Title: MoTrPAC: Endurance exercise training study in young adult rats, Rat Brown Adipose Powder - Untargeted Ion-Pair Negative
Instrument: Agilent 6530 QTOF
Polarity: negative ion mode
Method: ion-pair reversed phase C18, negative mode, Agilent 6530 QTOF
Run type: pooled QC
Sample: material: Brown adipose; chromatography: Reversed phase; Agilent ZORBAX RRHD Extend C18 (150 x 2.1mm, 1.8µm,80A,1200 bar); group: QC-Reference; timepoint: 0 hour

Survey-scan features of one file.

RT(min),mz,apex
14.35,939.999,2.7e3
14.35,927.996,2.7e3
14.35,963.993,2.7e3
14.35,943.996,2.5e3
14.35,399.306,2.3e3
14.35,911.988,2.2e3
14.35,917.998,1.9e3
14.37,484.255,5.0e3
14.37,1102.006,3.8e3
14.37,1092.008,3.7e3
14.37,1106.006,3.6e3
14.37,1044.004,3.5e3
14.37,1134.008,3.5e3
14.37,1182.012,3.5e3
14.37,1076.007,3.4e3
14.37,1164.009,3.3e3
14.37,1184.013,3.3e3
14.37,1130.010,3.3e3
14.37,1118.009,3.3e3
14.37,1114.008,3.1e3
14.37,977.999,2.9e3
14.37,969.998,2.9e3
14.37,945.995,2.9e3
14.37,744.922,2.9e3
14.37,910.976,2.3e3
14.37,923.993,2.1e3
14.38,572.288,5.5e3
14.38,520.059,4.5e3
14.38,605.034,4.5e3
14.38,774.983,4.0e3
14.38,1143.001,3.7e3
14.38,435.085,3.6e3
14.38,690.008,3.6e3
14.38,989.997,3.6e3
14.38,1084.006,3.6e3
14.38,1140.006,3.5e3
14.38,1168.011,3.5e3
14.38,1162.010,3.5e3
14.38,1122.007,3.4e3
14.38,1180.010,3.4e3
14.38,1174.010,3.4e3
14.38,1054.004,3.4e3
14.38,1040.001,3.3e3
14.38,1088.008,3.3e3
14.38,1062.004,3.2e3
14.38,1172.011,3.2e3
14.38,1048.004,3.2e3
14.38,998.000,3.1e3
14.38,1034.998,2.6e3
14.38,931.993,2.5e3
14.38,964.001,2.5e3
14.38,909.993,2.1e3
14.38,897.984,1.9e3
14.40,307.145,3.6e3
14.40,1028.003,3.6e3
14.40,1128.008,3.3e3
14.40,1078.004,3.3e3
14.40,1194.012,3.3e3
14.40,1060.001,3.2e3
14.40,1108.003,3.2e3
14.40,1142.010,3.1e3
14.40,1002.002,3.1e3
14.40,1030.003,3.1e3
14.40,1014.001,3.0e3
14.40,999.999,2.8e3
14.40,397.123,2.1e3
14.42,1146.886,5.4e3
14.42,440.142,4.6e3
14.42,544.259,3.8e3
14.42,1156.011,3.5e3
14.42,1008.003,3.1e3
14.42,968.001,2.7e3
14.43,444.388,7.3e3
14.43,309.141,6.8e3
14.43,1112.010,3.9e3
14.43,1080.007,3.5e3
14.43,1126.009,3.5e3
14.43,447.362,3.3e3
14.43,685.493,3.3e3
14.43,962.000,2.8e3
14.43,973.994,2.7e3
14.43,919.994,2.6e3
14.43,586.303,2.4e3
14.43,1018.988,2.4e3
14.43,949.988,2.2e3
14.43,925.996,2.2e3
14.43,360.135,1.9e3
14.45,787.219,8.3e3
14.45,1042.142,5.8e3
14.45,379.141,4.5e3
14.45,1120.003,3.6e3
14.45,365.219,3.3e3
14.45,648.311,2.9e3
14.45,390.299,1.9e3
14.47,702.245,7.2e3
14.47,957.168,7.0e3
14.47,595.290,6.8e3
14.47,1127.114,5.2e3
14.47,586.312,2.3e3
14.47,796.491,2.0e3
14.48,1061.912,6.8e3
14.48,1152.008,3.1e3
14.48,949.997,2.4e3
14.50,472.322,3.9e3
14.50,794.922,3.7e3
14.50,977.975,2.9e3
14.50,929.987,2.1e3
14.52,468.269,2.2e3
14.53,388.232,7.8e3
14.53,983.963,7.5e3
14.53,291.185,3.8e3
14.53,1109.999,2.9e3
14.53,1122.983,2.9e3
14.53,528.454,2.0e3
14.53,917.986,2.0e3
14.55,1166.655,5.4e3
14.55,958.002,2.1e3
14.55,295.218,2.0e3
14.55,603.296,2.0e3
14.55,940.005,2.0e3
14.57,283.231,3.9e3
14.57,810.573,3.3e3
14.57,1184.003,2.3e3
14.58,1160.908,4.8e3
14.58,991.984,3.3e3
14.58,1005.989,2.4e3
14.58,1076.969,2.2e3
14.58,395.140,2.2e3
14.60,570.310,2.4e3
14.60,573.354,2.2e3
14.60,823.006,2.1e3
14.60,556.266,2.0e3
14.62,496.294,6.2e3
14.62,279.155,6.0e3
14.62,494.313,3.9e3
14.62,565.320,2.7e3
14.62,609.310,2.5e3
14.63,505.331,7.2e3
14.63,1155.159,5.4e3
14.63,754.503,5.1e3
14.63,844.924,4.1e3
14.63,979.457,4.0e3
14.63,227.195,3.9e3
14.63,614.364,3.3e3
14.63,1140.014,2.0e3
14.63,716.268,1.9e3
14.65,557.413,7.7e3
14.65,303.157,4.7e3
14.65,737.038,4.2e3
14.65,1064.432,4.2e3
14.65,1149.406,3.7e3
14.65,730.596,3.0e3
14.65,554.438,2.9e3
14.65,631.291,2.4e3
14.65,607.361,2.1e3
14.65,776.484,2.0e3
14.67,323.160,6.8e3
14.67,561.347,4.5e3
14.67,1094.000,2.3e3
14.67,996.001,2.0e3
14.68,901.234,6.0e3
14.68,470.251,3.9e3
14.68,822.019,3.2e3
14.68,1156.157,2.5e3
14.70,482.118,8.2e3
14.70,496.303,5.7e3
14.70,752.477,4.6e3
14.70,483.115,3.5e3
14.70,1071.190,3.2e3
14.70,568.093,3.2e3
14.70,62.986,3.1e3
14.70,1150.420,2.3e3
14.70,411.087,1.9e3
14.72,983.978,7.6e3
14.72,298.151,4.6e3
14.72,494.288,4.5e3
14.72,637.344,3.8e3
14.72,478.138,2.5e3
14.73,1160.925,4.5e3
14.73,659.328,3.6e3
14.73,526.306,2.4e3
14.73,744.305,2.2e3
14.73,1011.991,2.0e3
14.73,551.310,1.9e3
14.75,990.974,7.7e3
14.75,567.343,6.7e3
14.75,441.245,5.3e3
14.75,389.303,4.5e3
14.75,907.000,2.8e3
14.75,299.150,2.0e3
14.77,704.253,6.6e3
14.77,809.576,6.2e3
14.77,316.916,6.0e3
14.77,231.939,5.6e3
14.77,485.271,3.4e3
14.77,100.932,2.8e3
14.77,402.290,2.7e3
14.77,497.306,2.1e3
14.77,988.009,2.0e3
14.80,558.424,2.4e3
14.82,829.296,5.5e3
14.82,1174.961,4.5e3
14.82,561.357,3.1e3
14.82,914.273,2.7e3
14.82,570.331,2.4e3
14.82,573.322,2.0e3
14.83,323.187,5.6e3
14.83,659.343,3.2e3
14.83,531.274,3.0e3
14.83,249.186,2.5e3
14.83,744.320,2.4e3
14.83,337.186,2.1e3
14.83,1190.036,1.9e3
14.83,1084.231,1.9e3
14.85,581.120,6.8e3
14.85,1013.268,6.5e3
14.85,1098.245,4.9e3
14.85,637.361,3.4e3
14.85,520.268,3.3e3
14.85,670.234,3.0e3
14.85,738.280,1.9e3
14.87,407.188,8.2e3
14.87,555.305,7.3e3
14.87,690.297,6.9e3
14.87,1005.006,6.5e3
14.87,674.361,6.3e3
14.87,557.386,6.1e3
14.87,507.273,6.0e3
14.87,585.256,5.4e3
14.87,552.335,4.4e3
14.87,759.338,4.0e3
14.87,826.469,3.6e3
14.87,471.213,3.1e3
14.87,335.189,2.8e3
14.87,388.180,2.4e3
14.87,554.303,2.3e3
14.87,853.588,2.2e3
14.87,621.395,2.1e3
14.87,669.298,2.0e3
14.87,848.452,2.0e3
14.88,225.186,4.7e3
14.88,378.157,4.7e3
14.88,476.278,3.5e3
14.88,1014.473,2.4e3
14.88,845.315,2.3e3
14.88,415.354,2.3e3
14.88,402.260,2.1e3
14.90,928.291,7.9e3
14.90,666.299,7.7e3
14.90,844.517,7.2e3
14.90,1089.986,5.9e3
14.90,751.276,4.4e3
14.90,929.493,3.6e3
14.90,582.118,3.3e3
14.90,921.232,2.7e3
14.90,780.529,2.0e3
14.92,367.216,5.0e3
14.92,852.586,4.0e3
14.92,675.361,3.6e3
14.92,62.988,2.4e3
14.92,297.244,2.1e3
14.92,467.309,1.9e3
14.93,609.364,7.5e3
14.93,666.098,5.6e3
14.93,844.316,4.5e3
14.93,435.210,3.8e3
14.93,653.376,3.8e3
14.93,714.298,3.6e3
14.93,1183.222,3.3e3
14.93,592.393,2.3e3
14.93,1106.507,2.0e3
14.93,836.590,1.9e3
14.95,626.347,6.8e3
14.95,524.279,5.3e3
14.95,572.318,4.0e3
14.95,892.517,3.5e3
14.95,811.515,3.5e3
14.95,799.276,2.3e3
14.95,944.942,2.1e3
14.95,884.255,1.9e3
14.97,279.233,4.5e3
14.97,1123.451,4.2e3
14.97,132.924,3.8e3
14.97,1038.472,3.5e3
14.97,411.242,3.3e3
14.97,740.256,2.2e3
14.98,585.256,7.8e3
14.98,670.234,4.9e3
14.98,687.324,4.1e3
14.98,755.211,3.4e3
14.98,684.350,3.3e3
14.98,854.502,2.7e3
14.98,213.186,2.5e3
14.98,925.167,2.2e3
14.98,840.189,2.0e3
15.00,1030.209,8.0e3
15.00,1115.185,6.3e3
15.00,275.201,6.0e3
15.00,1148.653,5.9e3
15.00,455.269,1.9e3
15.02,543.307,6.5e3
15.02,571.293,5.9e3
15.02,1124.653,5.8e3
15.02,399.250,3.4e3
15.02,353.216,3.3e3
15.02,561.254,3.1e3
15.02,540.331,2.9e3
15.03,844.516,5.9e3
15.03,929.494,2.3e3
15.03,504.309,2.1e3
15.05,1091.186,7.3e3
15.05,663.325,6.0e3
15.05,1176.164,5.8e3
15.05,1185.629,5.4e3
15.05,660.348,4.7e3
15.05,830.500,3.4e3
15.07,858.532,6.6e3
15.07,349.205,5.8e3
15.07,447.214,3.8e3
15.07,943.510,3.4e3
15.07,1028.487,3.2e3
15.07,1113.464,2.0e3
15.08,389.309,7.4e3
15.08,975.496,3.8e3
15.08,421.204,2.6e3
15.08,510.159,2.5e3
15.08,433.237,2.1e3
15.08,496.231,1.9e3
15.10,849.066,6.1e3
15.10,764.087,6.0e3
15.10,597.305,4.9e3
15.10,472.302,2.5e3
15.10,570.329,2.2e3
15.10,564.345,2.1e3
15.10,483.273,2.0e3
15.12,526.293,3.3e3
15.12,271.227,2.5e3
15.12,571.400,2.0e3
15.13,631.336,7.2e3
15.13,834.533,3.2e3
15.13,452.279,3.2e3
15.13,765.342,2.3e3
15.13,508.223,1.9e3
15.13,919.510,1.9e3
15.15,982.208,7.1e3
15.15,1067.187,5.7e3
15.15,573.423,5.1e3
15.15,367.230,4.9e3
15.15,680.365,4.1e3
15.15,457.400,3.1e3
15.15,569.322,2.1e3
15.17,239.202,6.4e3
15.17,473.231,4.7e3
15.17,367.233,4.0e3
15.17,714.221,1.9e3
15.18,607.261,3.6e3
15.18,1019.021,3.3e3
15.18,1103.999,3.0e3
15.18,593.367,2.6e3
15.18,629.243,2.2e3
15.20,509.289,5.8e3
15.20,934.043,3.7e3
15.20,730.311,2.6e3
15.20,1188.977,2.5e3
15.20,953.040,2.4e3
15.22,231.943,6.2e3
15.23,425.258,8.2e3
15.23,996.743,6.9e3
15.23,1081.719,6.6e3
15.23,1166.697,5.3e3
15.23,804.252,4.3e3
15.23,801.234,4.2e3
15.23,886.211,3.6e3
15.23,889.230,3.1e3
15.23,604.362,3.1e3
15.23,1059.183,2.8e3
15.23,974.205,2.6e3
15.23,971.189,2.6e3
15.23,692.314,2.4e3
15.25,481.332,6.8e3
15.25,469.284,4.9e3
15.25,719.274,4.8e3
15.25,716.256,4.7e3
15.25,375.250,4.4e3
15.25,668.314,3.8e3
15.25,753.291,3.7e3
15.25,838.270,3.6e3
15.25,923.244,2.6e3
15.25,461.367,2.3e3
15.25,458.348,2.2e3
15.25,687.383,2.2e3
15.27,478.293,7.2e3
15.27,460.283,4.2e3
15.27,528.474,4.2e3
15.28,459.129,5.3e3
15.28,444.198,5.2e3
15.28,622.234,3.3e3
15.28,513.310,2.6e3
15.28,707.212,2.4e3
15.28,447.173,2.1e3
